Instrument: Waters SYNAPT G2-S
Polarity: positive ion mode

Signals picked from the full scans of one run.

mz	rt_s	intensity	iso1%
247.030	1189	3.2e2	-
285.039	1189	2.2e2	-
307.056	1189	2.1e2	-
242.284	1189	2.1e2	-
543.568	1189	1.8e2	-
633.109	1190	2.2e2	-
258.969	1190	2.0e2	-
420.967	1191	5.1e2	-
360.956	1191	4.9e2	-
104.992	1191	3.8e2	-
512.928	1191	2.3e2	-
332.308	1191	1.9e2	-
727.219	1191	1.9e2	-
408.363	1191	1.7e2	-
209.154	1192	2.8e2	-
632.112	1192	2.7e2	-
306.307	1192	2.5e2	-
216.942	1192	2.3e2	-
143.994	1192	2.0e2	-
348.328	1192	1.8e2	-
301.018	1193	3.9e2	-
803.234	1193	3.6e2	-
539.160	1193	2.6e2	-
709.121	1193	2.3e2	-
453.208	1195	1.7e2	-
422.470	1196	4.6e2	-
368.423	1196	2.9e2	-
158.979	1196	2.1e2	-
614.169	1197	1.7e2	-
837.228	1198	2.5e2	-
528.511	1199	5.1e2	-
836.249	1199	3.0e2	-
266.997	1199	2.8e2	-
217.104	1199	2.5e2	-
100.971	1199	2.4e2	-
375.213	1199	2.3e2	-
283.048	1199	2.1e2	-
415.953	1199	1.9e2	-
376.358	1199	1.8e2	-
430.088	1199	1.8e2	-
688.204	1200	5.0e2	-
258.966	1200	3.2e2	-
614.184	1200	2.5e2	-
344.982	1200	2.3e2	-
804.239	1200	1.8e2	-
787.235	1201	2.8e2	-
500.483	1201	2.0e2	-
277.103	1202	2.6e2	-
400.980	1202	2.0e2	-
762.223	1203	5.0e2	-
332.305	1203	3.2e2	-
837.237	1203	3.1e2	-
209.172	1203	2.7e2	-
429.089	1203	2.6e2	-
267.000	1203	2.5e2	-
416.037	1203	2.4e2	-
255.979	1203	2.1e2	-
333.050	1203	1.7e2	-
572.940	1203	1.7e2	-
502.497	1205	2.5e2	-
417.031	1205	2.4e2	-
764.216	1205	1.9e2	-
142.976	1206	3.1e2	-
577.365	1206	1.8e2	-
172.943	1207	3.1e2	-
332.993	1207	2.9e2	-
496.949	1207	1.9e2	-
460.477	1208	5.0e2	-
158.996	1208	2.6e2	-
538.152	1208	2.5e2	-
143.038	1209	3.5e2	-
416.032	1209	2.4e2	-
230.138	1209	1.9e2	-
258.962	1209	1.8e2	-
415.030	1211	4.0e2	-
637.301	1211	2.0e2	-
314.921	1211	1.9e2	-
204.983	1212	2.9e2	-
663.450	1212	2.8e2	-
274.974	1212	2.6e2	-
710.204	1212	1.8e2	-
375.209	1212	1.7e2	-
420.972	1213	3.4e2	-
332.355	1213	2.9e2	-
430.438	1213	2.0e2	-
100.979	1213	1.8e2	-
170.128	1214	2.9e2	-
505.104	1214	1.7e2	-
552.635	1215	2.1e2	-
227.006	1215	2.0e2	-
782.158	1216	3.1e2	-
142.976	1216	3.0e2	-
344.980	1216	2.8e2	-
361.006	1216	2.5e2	-
101.019	1216	1.9e2	-
266.998	1217	3.4e2	-
306.307	1217	2.5e2	-
632.106	1217	2.0e2	-
240.231	1218	3.3e2	-
282.048	1218	2.9e2	-
